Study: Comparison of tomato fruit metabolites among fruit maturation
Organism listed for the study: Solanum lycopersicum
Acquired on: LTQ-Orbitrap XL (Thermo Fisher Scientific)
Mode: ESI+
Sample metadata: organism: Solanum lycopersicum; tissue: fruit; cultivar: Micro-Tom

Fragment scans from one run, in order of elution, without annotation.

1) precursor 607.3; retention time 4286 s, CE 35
606.9 (100)

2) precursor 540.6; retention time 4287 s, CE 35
326.8 (2), 522.6 (6), 534.6 (100), 535.5 (6), 540.8 (3)

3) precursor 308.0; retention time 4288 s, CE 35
197.9 (39), 272.2 (29), 289.8 (100)

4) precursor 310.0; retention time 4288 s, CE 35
225.9 (38), 251.8 (100), 288.9 (80), 291.9 (71), 293.0 (93)

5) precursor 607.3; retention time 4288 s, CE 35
606.9 (100)

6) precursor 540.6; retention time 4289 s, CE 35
326.8 (2), 522.9 (5), 534.6 (100), 540.9 (2)

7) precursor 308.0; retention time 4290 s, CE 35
194.8 (17), 268.8 (50), 288.8 (69), 289.9 (53), 290.7 (100)

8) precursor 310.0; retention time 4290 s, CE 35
238.8 (40), 267.7 (55), 291.8 (100)

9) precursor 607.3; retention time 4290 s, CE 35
606.9 (100)

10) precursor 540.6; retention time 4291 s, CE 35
326.8 (2), 522.7 (7), 534.6 (100), 535.6 (5), 540.9 (2)

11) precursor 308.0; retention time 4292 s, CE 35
249.2 (10), 284.8 (100), 289.2 (22), 289.8 (28)

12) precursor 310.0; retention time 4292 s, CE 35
265.2 (28), 288.7 (19), 289.4 (16), 291.8 (81), 292.7 (26), 300.7 (100)

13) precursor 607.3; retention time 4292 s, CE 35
606.9 (100)

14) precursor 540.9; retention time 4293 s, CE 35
522.8 (3), 523.8 (2), 534.7 (100), 536.0 (2), 540.9 (5)

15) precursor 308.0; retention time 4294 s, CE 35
280.9 (100), 287.2 (25), 289.9 (32), 290.9 (50)

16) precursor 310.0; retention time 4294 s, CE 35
249.9 (26), 281.8 (50), 282.7 (15), 283.7 (100), 291.8 (100)

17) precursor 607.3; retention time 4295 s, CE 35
606.9 (100)

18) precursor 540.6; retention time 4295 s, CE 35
522.7 (4), 534.6 (100), 540.8 (2)

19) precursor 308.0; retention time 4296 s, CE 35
262.2 (36), 280.9 (6), 290.3 (100), 306.0 (29)

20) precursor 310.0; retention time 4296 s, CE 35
268.7 (54), 277.8 (36), 291.1 (43), 291.8 (100), 293.0 (16), 300.8 (45)

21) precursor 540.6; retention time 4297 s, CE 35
522.7 (4), 534.6 (100), 535.9 (2), 540.9 (3)

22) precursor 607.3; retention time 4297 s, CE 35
606.9 (100)

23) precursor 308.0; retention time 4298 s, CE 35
279.7 (100)

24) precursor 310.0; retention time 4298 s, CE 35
267.8 (82), 286.3 (13), 288.8 (26), 289.8 (14), 291.7 (100), 307.2 (10)

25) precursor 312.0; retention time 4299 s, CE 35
238.9 (15), 265.8 (23), 283.2 (14), 284.3 (13), 290.9 (23), 291.7 (83), 294.0 (100)

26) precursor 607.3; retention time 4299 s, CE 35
606.9 (100)

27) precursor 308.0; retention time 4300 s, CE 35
290.8 (79), 298.4 (100)

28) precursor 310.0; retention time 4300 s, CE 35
251.8 (12), 281.7 (7), 290.2 (8), 291.8 (100), 292.9 (47), 300.8 (61)

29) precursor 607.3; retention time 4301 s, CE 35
606.9 (100)

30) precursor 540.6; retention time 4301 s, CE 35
522.8 (5), 534.7 (100), 536.4 (2), 540.9 (2)
